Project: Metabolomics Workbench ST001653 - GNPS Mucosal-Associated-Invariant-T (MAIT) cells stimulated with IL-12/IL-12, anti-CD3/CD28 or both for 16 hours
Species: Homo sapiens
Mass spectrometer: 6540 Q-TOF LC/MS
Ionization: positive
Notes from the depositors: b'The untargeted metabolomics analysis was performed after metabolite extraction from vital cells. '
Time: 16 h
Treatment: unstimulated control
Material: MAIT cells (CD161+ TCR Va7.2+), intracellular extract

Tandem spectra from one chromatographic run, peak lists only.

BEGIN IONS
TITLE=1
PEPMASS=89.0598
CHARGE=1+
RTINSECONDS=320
81.9367 100
60.9860 26
81.9603 7
81.9790 3
END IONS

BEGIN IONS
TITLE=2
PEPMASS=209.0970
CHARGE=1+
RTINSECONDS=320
134.8999 100
94.9750 84
138.9619 80
68.9411 68
149.9057 55
120.9520 37
180.8681 35
61.9231 25
157.7989 18
138.9951 11
END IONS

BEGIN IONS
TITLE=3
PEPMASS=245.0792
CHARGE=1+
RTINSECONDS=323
187.0190 100
188.9044 98
160.8961 73
203.9218 66
70.9782 56
220.8492 54
172.8587 53
78.9222 42
206.8934 39
165.9126 27
END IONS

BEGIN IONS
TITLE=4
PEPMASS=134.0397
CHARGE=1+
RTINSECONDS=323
118.9210 100
102.0123 98
60.9855 76
75.0016 65
92.8986 62
94.9007 45
86.0159 45
95.0460 36
75.0387 4
61.0197 4
END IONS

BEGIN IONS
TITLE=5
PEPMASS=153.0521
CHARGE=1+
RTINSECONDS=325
67.9323 100
127.8831 95
72.9362 91
60.9866 69
70.9793 54
70.0637 47
108.9597 46
120.9168 36
116.9319 24
72.9592 8
END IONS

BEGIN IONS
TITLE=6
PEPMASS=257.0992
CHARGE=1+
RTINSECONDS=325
71.0843 100
199.0516 67
81.0695 62
102.0529 58
210.9297 36
205.0556 33
145.9255 24
142.9096 23
100.9290 20
185.1725 9
END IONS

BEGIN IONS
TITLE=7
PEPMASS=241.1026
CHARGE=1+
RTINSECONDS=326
104.9597 100
172.8625 94
115.9542 84
241.0999 56
196.8779 54
119.8757 45
118.9171 32
110.0952 22
207.0426 21
124.1576 15
END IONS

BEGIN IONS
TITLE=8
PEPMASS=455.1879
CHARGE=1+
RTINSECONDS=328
136.0623 100
362.7488 25
455.1820 22
286.8057 17
136.0944 14
287.2176 11
437.8012 9
315.6659 9
187.1844 7
292.1620 5
END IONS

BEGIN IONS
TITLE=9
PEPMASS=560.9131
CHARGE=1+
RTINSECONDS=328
534.1740 100
192.1217 58
560.9076 54
136.0629 52
480.6866 50
66.9521 44
454.3262 26
377.1409 21
446.8799 19
408.7436 19
END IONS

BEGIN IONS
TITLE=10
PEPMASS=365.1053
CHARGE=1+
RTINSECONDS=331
324.8018 100
203.0523 79
248.0762 75
301.8089 73
330.8340 70
303.8066 68
313.8455 68
261.8509 62
344.2629 62
277.7720 61
END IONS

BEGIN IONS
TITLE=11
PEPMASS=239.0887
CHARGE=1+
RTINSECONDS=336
112.0510 100
177.0634 96
137.0648 85
84.9580 60
134.8914 40
231.8546 39
199.7695 16
137.1068 10
112.1087 4
112.0933 4
END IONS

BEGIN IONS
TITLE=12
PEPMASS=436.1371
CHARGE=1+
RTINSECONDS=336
179.0485 100
276.1348 94
186.0581 80
84.0438 56
272.0767 52
396.8615 49
90.9771 43
396.8130 38
294.8265 25
324.3224 24
END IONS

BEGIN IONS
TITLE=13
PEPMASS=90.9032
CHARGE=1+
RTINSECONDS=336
62.9799 100
65.0383 61
60.9854 47
63.0141 8
60.0830 6
61.0092 4
END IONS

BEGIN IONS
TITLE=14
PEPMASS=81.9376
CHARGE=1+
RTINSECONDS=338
72.9358 100
END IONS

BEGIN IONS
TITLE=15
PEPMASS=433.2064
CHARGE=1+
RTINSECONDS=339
76.0196 100
155.0706 91
289.0819 66
179.0483 60
106.0462 32
111.0426 25
164.9144 21
162.0236 19
318.8954 17
389.6598 15
END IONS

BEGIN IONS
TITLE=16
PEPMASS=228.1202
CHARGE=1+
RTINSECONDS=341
156.8875 100
84.9598 81
176.9387 71
162.8983 66
197.0752 50
218.8823 42
158.9283 29
109.9624 27
152.9019 27
120.0445 12
END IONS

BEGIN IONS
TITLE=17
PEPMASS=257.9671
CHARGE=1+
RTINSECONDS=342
155.9967 100
116.0715 100
198.9289 90
209.8425 76
180.9165 58
191.9456 17
199.2104 16
116.1013 11
180.9541 6
150.9394 6
END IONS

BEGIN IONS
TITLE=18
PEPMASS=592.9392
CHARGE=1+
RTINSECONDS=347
501.2896 100
538.7911 46
164.0594 40
538.9166 40
559.6835 40
380.9428 35
558.7120 33
459.8913 32
136.0579 29
152.0574 26
END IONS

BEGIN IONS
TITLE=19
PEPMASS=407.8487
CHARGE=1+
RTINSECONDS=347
136.0600 100
344.7374 58
390.8087 50
316.0186 46
317.9294 41
381.3617 30
296.9565 25
316.2844 23
312.1770 18
369.3869 18
END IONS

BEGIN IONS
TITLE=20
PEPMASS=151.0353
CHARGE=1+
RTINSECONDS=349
66.0184 100
68.9829 99
70.9796 57
112.0065 51
104.9579 44
67.9452 38
109.0753 26
96.9368 15
107.9605 13
60.9844 13
END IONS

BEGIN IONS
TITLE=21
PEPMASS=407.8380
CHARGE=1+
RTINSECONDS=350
402.2178 100
361.7458 55
113.0583 42
312.8322 40
282.8527 33
354.8106 32
350.7981 27
371.8530 22
176.0569 21
318.8167 20
END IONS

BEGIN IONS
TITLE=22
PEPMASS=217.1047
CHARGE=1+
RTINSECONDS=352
111.0437 100
129.0190 91
204.8265 64
93.9722 49
180.9214 49
129.0347 47
83.0471 45
156.0711 43
136.9162 28
173.0772 28
END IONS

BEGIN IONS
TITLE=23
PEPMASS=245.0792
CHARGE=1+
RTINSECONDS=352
178.8922 100
226.9074 66
106.9908 62
113.9066 62
215.0878 62
129.9542 59
128.8716 56
188.9048 47
103.9613 42
198.9261 37
END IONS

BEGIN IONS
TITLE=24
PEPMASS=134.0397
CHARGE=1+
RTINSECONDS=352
86.0193 100
75.0009 55
80.0481 52
63.0019 47
92.8984 42
92.0230 40
60.9853 35
91.9022 23
64.9289 14
119.0840 12
END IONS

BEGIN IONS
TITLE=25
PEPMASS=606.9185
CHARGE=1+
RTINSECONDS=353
508.3878 100
268.8893 65
511.0559 48
560.9091 45
546.3237 45
231.9914 42
518.9429 37
136.0611 37
519.2673 36
472.8130 32
END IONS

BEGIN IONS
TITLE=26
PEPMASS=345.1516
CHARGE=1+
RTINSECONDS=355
136.0592 100
138.0189 73
265.8737 35
304.9177 21
230.0337 19
286.8229 19
211.1584 17
62.9984 16
201.0107 14
332.7726 13
END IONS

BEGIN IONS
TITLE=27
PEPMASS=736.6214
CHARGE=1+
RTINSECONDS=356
74.0579 100
647.7144 55
689.1225 49
107.9661 42
703.8434 39
703.8174 38
182.9554 35
536.0346 32
682.5479 26
635.5836 22
END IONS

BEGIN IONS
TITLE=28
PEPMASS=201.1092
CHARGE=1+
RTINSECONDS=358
102.0906 100
115.9800 53
70.0282 45
152.9781 32
162.9987 32
84.9598 26
103.0927 17
198.0001 14
146.9116 11
116.0091 8
END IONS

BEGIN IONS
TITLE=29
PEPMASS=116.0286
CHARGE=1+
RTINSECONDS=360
70.0634 100
90.9017 40
84.8886 10
70.0869 7
70.0959 5
END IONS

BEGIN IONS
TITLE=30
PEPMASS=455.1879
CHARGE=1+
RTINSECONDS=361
455.1845 100
79.0147 56
364.4261 54
420.7832 31
145.0024 26
159.0805 16
394.1031 16
260.9045 15
116.0171 15
375.2147 14
END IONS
